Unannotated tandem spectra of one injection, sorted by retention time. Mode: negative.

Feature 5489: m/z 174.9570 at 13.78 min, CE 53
61.9884 (75), 87.0297 (67), 91.9771 (81), 118.9678 (100)

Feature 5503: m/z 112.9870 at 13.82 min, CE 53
60.5945 (21), 68.9958 (100), 75.7490 (22), 85.0298 (47), 110.7578 (22)

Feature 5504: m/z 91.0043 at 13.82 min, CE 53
50.4741 (85), 55.8046 (100), 56.6585 (94)

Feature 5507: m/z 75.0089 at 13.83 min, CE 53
75.0090 (100)

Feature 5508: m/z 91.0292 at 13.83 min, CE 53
51.4493 (19), 52.7329 (21), 65.8157 (20), 67.0399 (26), 91.0294 (100)

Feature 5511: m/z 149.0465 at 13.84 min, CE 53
62.4175 (84), 62.4895 (100), 78.8624 (84)

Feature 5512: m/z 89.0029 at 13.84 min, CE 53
71.0139 (100), 87.0093 (71)

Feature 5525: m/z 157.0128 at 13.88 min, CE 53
51.4397 (11), 89.0251 (100), 98.0399 (17), 101.0037 (17), 102.4171 (15), 122.5593 (19)

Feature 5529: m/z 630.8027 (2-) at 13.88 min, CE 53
169.6521 (31), 310.1138 (32), 542.6941 (35), 630.8008 (100), 670.7224 (36)

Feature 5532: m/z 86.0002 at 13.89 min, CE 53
84.6566 (53), 86.0001 (100)

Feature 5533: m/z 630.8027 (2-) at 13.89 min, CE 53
98.1519 (68), 100.8661 (67), 455.6916 (82), 630.8050 (100), 780.5607 (93), 840.1163 (88), 972.1884 (86)

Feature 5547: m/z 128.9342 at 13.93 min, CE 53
50.8671 (75), 54.9515 (70), 57.7581 (79), 68.7469 (78), 72.1052 (78), 77.2335 (80), 95.1452 (82), 110.1870 (100), 119.6587 (85)

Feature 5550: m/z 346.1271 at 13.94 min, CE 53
51.9292 (16), 78.0787 (17), 78.9594 (31), 89.0251 (100), 91.9736 (36), 102.9311 (17), 182.8774 (18)

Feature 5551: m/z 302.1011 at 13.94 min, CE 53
78.9596 (100), 80.9638 (52), 91.9751 (33), 244.0833 (41)

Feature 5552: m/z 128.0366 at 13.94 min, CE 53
51.1204 (59), 62.3313 (67), 62.7507 (71), 73.9507 (75), 101.5275 (70), 128.0366 (100)

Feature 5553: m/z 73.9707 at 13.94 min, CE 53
50.0503 (100)

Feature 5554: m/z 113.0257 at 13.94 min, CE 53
55.6725 (22), 68.9957 (100), 102.6749 (24), 111.1254 (29)

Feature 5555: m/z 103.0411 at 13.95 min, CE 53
51.9002 (75), 53.7421 (82), 82.2614 (94), 93.9292 (100), 97.2491 (98)

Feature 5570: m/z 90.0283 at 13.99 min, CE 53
50.9532 (3), 53.4253 (4), 58.5394 (3), 59.1702 (4), 90.0284 (100)

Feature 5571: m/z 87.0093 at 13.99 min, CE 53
64.9989 (21), 65.7211 (23), 67.7403 (23), 80.5916 (23), 82.3942 (26), 87.0094 (100)

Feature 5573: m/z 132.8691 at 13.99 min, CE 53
95.7390 (44), 105.7163 (48), 115.0052 (44), 122.9116 (49), 132.8689 (100)

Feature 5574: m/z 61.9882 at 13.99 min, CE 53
60.0396 (1), 61.9882 (100)

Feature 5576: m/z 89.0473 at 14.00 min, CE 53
71.0139 (100), 72.9933 (15), 87.0094 (64)

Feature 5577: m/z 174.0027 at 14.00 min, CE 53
59.0588 (15), 60.7990 (12), 61.9883 (100), 67.7804 (13), 86.4677 (12)

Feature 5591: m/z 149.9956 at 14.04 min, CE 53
53.1010 (82), 53.7856 (72), 61.9367 (94), 88.1706 (98), 99.5905 (100), 100.2556 (87), 104.8821 (97), 122.4914 (92), 149.9945 (92)

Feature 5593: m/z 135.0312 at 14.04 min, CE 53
72.9932 (16), 75.0090 (100), 89.0249 (20), 135.0313 (41)

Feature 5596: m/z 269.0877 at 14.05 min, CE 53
75.6385 (77), 78.6375 (83), 89.0249 (100), 96.6107 (77), 219.9890 (82), 248.5618 (87)

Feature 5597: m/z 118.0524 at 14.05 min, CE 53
69.3920 (47), 72.0094 (55), 74.0251 (100), 88.9002 (54)

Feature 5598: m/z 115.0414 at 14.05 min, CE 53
58.5007 (78), 86.9948 (90), 98.4125 (89), 98.9321 (100), 108.5996 (85)

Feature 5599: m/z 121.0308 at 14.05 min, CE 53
59.1435 (19), 85.2379 (22), 90.0443 (22), 91.9766 (23), 119.2989 (22), 121.0311 (100)

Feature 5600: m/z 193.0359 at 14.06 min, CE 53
70.5351 (63), 80.6848 (56), 82.5521 (56), 91.9747 (100), 125.5133 (75), 149.4418 (80)

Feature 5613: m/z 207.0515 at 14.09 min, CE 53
52.2291 (71), 61.0965 (71), 64.2954 (75), 66.3968 (74), 74.0103 (66), 87.8062 (74), 106.8018 (85), 125.4780 (78), 130.2477 (76), 140.7659 (85), 202.4081 (81), 205.0864 (100)

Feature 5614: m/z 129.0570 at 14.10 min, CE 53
55.3720 (72), 69.2175 (91), 72.5787 (91), 75.0922 (82), 84.9438 (91), 90.5830 (85), 92.4900 (92), 102.1545 (100), 102.9329 (92)

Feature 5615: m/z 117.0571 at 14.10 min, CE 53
69.0775 (64), 71.0504 (78), 73.0297 (90), 78.8948 (55), 99.9268 (100), 117.0571 (95)

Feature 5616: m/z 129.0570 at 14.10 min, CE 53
61.3175 (36), 64.0536 (37), 64.7946 (38), 79.2698 (39), 81.5545 (37), 84.6309 (39), 85.0665 (100), 85.4773 (36), 116.8623 (39), 120.5190 (36)

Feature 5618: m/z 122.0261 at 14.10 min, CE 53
53.8638 (35), 69.1118 (41), 78.4779 (39), 94.0306 (100), 122.0264 (48)

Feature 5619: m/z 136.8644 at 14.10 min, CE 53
51.7070 (20), 93.0353 (100), 102.6415 (24), 104.6612 (27), 108.9473 (25), 125.4562 (27), 132.6592 (25), 136.8646 (37)

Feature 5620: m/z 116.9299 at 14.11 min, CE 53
59.0137 (47), 71.0503 (53), 73.0294 (80), 99.9267 (76), 116.9299 (100)

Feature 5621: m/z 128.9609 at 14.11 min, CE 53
65.2316 (75), 65.3172 (75), 84.5009 (82), 86.1204 (83), 104.0274 (81), 118.4735 (100)

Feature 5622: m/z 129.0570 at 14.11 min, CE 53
68.8039 (55), 85.0666 (100), 95.9795 (52), 120.0933 (61), 120.6373 (48)

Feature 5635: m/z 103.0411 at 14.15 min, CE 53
57.0343 (56), 59.0136 (92), 73.0297 (53), 103.0413 (100)

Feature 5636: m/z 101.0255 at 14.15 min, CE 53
50.8944 (35), 59.0136 (88), 73.0296 (100), 85.9791 (46), 101.0254 (52)

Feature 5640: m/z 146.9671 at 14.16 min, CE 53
56.8522 (11), 61.9883 (100), 67.9480 (10), 89.0252 (21), 106.5435 (10), 121.4383 (13)

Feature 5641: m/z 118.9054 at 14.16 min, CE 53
50.2063 (72), 53.0325 (70), 56.6048 (68), 59.4091 (100), 93.7263 (91), 100.9160 (83), 104.6309 (87), 105.2955 (100), 110.1476 (91), 114.6213 (99)

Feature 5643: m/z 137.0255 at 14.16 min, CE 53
74.9584 (26), 93.0354 (100), 137.0261 (30)

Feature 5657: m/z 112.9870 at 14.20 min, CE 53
59.2558 (17), 59.5583 (18), 67.5903 (15), 68.9958 (100), 69.7108 (15), 75.8689 (18), 76.4222 (17), 85.0299 (21)

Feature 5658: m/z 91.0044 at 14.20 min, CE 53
63.4015 (100), 63.9032 (85)

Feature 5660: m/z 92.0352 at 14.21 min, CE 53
55.8095 (12), 57.3219 (19), 58.1362 (12), 59.7327 (13), 62.7847 (14), 78.5260 (14), 80.5765 (13), 80.8983 (18), 85.6802 (13), 92.0351 (100)

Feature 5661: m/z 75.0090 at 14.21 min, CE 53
51.4142 (8), 66.5942 (10), 75.0090 (100)

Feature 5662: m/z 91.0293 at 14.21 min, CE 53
68.9649 (22), 74.5538 (21), 86.4161 (23), 91.0294 (100)

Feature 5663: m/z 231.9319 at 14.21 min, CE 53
53.7757 (70), 58.7164 (71), 58.8736 (79), 67.6885 (73), 73.7276 (90), 83.0394 (74), 84.3846 (69), 89.0771 (73), 90.5210 (73), 90.9635 (94), 96.6156 (84), 101.7996 (73), 115.4284 (74), 213.7136 (100)

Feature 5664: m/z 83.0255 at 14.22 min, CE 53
50.7510 (41), 51.5643 (42), 56.1728 (38), 57.2353 (39), 57.7746 (39), 58.9115 (39), 83.0254 (100)

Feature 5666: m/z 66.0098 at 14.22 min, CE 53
50.8071 (7), 66.0097 (100)

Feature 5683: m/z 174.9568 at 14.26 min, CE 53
61.0901 (73), 65.0695 (73), 85.8931 (90), 118.9684 (100), 131.0725 (91), 146.9617 (96)

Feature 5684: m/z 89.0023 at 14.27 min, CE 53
71.0140 (100), 72.9933 (18), 87.0094 (69)

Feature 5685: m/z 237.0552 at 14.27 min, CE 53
63.4665 (74), 72.4233 (83), 74.7509 (77), 116.5420 (82), 154.3351 (100), 194.4893 (85), 210.3616 (86)

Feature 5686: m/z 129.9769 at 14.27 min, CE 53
59.9052 (43), 61.9882 (100), 105.0555 (54)

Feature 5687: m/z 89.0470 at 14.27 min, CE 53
71.0139 (100), 72.9932 (19), 87.0093 (68)

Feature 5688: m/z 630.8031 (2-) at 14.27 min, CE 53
91.9711 (51), 91.9764 (100), 134.9686 (34), 168.4760 (46), 474.0996 (38), 497.3758 (38), 897.3359 (42)

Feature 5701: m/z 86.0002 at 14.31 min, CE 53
51.1870 (26), 53.9489 (27), 55.4484 (26), 66.6859 (30), 68.7019 (27), 71.4671 (27), 86.0002 (100)

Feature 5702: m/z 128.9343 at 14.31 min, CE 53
57.5559 (36), 60.3999 (32), 66.2399 (42), 66.2580 (33), 84.2796 (38), 84.9438 (100), 86.4032 (38), 107.8826 (41), 126.4754 (48), 126.5654 (53)

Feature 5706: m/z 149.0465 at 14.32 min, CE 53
54.3484 (98), 57.5475 (94), 60.1788 (79), 60.2604 (76), 64.6774 (89), 64.9687 (100), 78.4898 (90), 89.0253 (95)

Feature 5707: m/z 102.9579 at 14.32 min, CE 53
57.0344 (90), 59.0136 (100), 73.0295 (65)

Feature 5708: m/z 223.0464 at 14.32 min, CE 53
52.5599 (68), 56.5263 (73), 62.1656 (80), 97.2786 (100), 109.2771 (88), 120.8500 (91), 155.9010 (89)

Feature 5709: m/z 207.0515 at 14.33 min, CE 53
54.4528 (100), 66.9924 (84), 148.2692 (98)

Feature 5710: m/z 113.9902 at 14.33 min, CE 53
52.4761 (72), 60.2537 (78), 64.3003 (81), 68.2743 (79), 80.1315 (88), 87.1145 (90), 96.4152 (100)

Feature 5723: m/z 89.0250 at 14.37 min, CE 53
71.0139 (3), 87.0093 (2), 89.0250 (100)

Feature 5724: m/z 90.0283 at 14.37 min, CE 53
50.9061 (4), 58.3217 (4), 65.7887 (4), 66.9307 (4), 90.0285 (100)

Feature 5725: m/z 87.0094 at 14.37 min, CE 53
51.8421 (29), 64.8623 (28), 71.2608 (26), 87.0095 (100)

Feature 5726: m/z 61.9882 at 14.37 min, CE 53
61.9883 (100)

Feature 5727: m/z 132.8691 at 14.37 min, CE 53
55.1665 (22), 56.7117 (20), 75.9574 (23), 112.0176 (24), 132.8693 (100)

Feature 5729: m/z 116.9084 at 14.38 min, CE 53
79.0929 (45), 91.9760 (64), 99.9270 (100), 105.9940 (38)

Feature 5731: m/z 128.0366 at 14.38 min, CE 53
51.3792 (41), 68.2839 (43), 77.1949 (45), 128.0368 (100)

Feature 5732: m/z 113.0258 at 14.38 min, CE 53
55.5550 (21), 57.2501 (19), 59.7287 (21), 64.0123 (21), 68.9958 (100), 70.0699 (20), 71.5686 (24), 95.5846 (27)

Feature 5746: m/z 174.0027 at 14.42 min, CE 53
61.9882 (100), 66.0329 (3), 118.9607 (3), 160.8800 (3)

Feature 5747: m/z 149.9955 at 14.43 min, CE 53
51.1314 (70), 53.1256 (81), 66.6236 (74), 76.0661 (80), 149.9949 (100)

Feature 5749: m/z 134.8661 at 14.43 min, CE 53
75.0089 (35), 91.9752 (18), 112.1012 (16), 134.8666 (100)

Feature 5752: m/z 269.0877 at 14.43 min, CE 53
89.0249 (100), 96.1244 (75), 152.8168 (93), 157.1993 (83)

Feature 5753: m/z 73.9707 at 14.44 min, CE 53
71.2802 (100)

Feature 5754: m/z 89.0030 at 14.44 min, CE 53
71.0139 (100), 87.0094 (78)

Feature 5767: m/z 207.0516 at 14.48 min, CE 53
55.0936 (75), 68.8394 (79), 106.9699 (98), 148.2944 (91), 148.6926 (91), 156.4130 (96), 164.9882 (88), 170.6958 (82), 194.9193 (100)

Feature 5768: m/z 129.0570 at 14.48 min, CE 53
50.0274 (84), 64.0224 (86), 77.0997 (99), 104.9503 (100)

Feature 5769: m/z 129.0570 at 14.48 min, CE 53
52.4398 (40), 71.1350 (47), 75.5380 (42), 78.6104 (50), 85.0667 (100), 90.4501 (48), 106.9594 (48), 120.5359 (52)

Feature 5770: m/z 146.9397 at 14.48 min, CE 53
61.9884 (100), 64.0287 (4), 68.0778 (4), 89.0252 (5), 99.0322 (4)

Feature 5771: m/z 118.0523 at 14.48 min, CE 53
56.7101 (45), 59.8282 (50), 61.3367 (54), 63.5355 (50), 68.7416 (60), 70.0355 (56), 74.0250 (100), 79.6012 (62), 83.8056 (67), 88.0489 (56)

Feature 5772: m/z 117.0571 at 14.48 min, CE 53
73.0297 (51), 99.9267 (100), 117.0570 (64)

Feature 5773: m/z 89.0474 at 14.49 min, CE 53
71.0140 (100), 87.0094 (66)

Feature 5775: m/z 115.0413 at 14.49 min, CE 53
64.8583 (89), 66.2292 (84), 75.4178 (80), 89.8305 (94), 99.0204 (100), 99.5090 (90), 100.6798 (88), 112.5996 (90)

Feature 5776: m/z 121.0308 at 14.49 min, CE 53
69.0377 (21), 91.9737 (30), 121.0306 (100)

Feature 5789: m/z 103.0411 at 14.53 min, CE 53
57.0343 (69), 59.0136 (100), 65.9196 (31), 73.0296 (74), 92.8633 (32), 103.0413 (87)

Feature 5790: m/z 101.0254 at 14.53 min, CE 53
59.0137 (63), 73.0297 (100), 84.1083 (44), 101.0257 (47)

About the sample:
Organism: Rattus norvegicus
MS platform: Thermo Q Exactive Orbitrap
Time: 3 weeks treatment
Dose: 15 mg/kg/day
Material: serum
Treatment: fluoxetine
Health: control (group housed)
Sample: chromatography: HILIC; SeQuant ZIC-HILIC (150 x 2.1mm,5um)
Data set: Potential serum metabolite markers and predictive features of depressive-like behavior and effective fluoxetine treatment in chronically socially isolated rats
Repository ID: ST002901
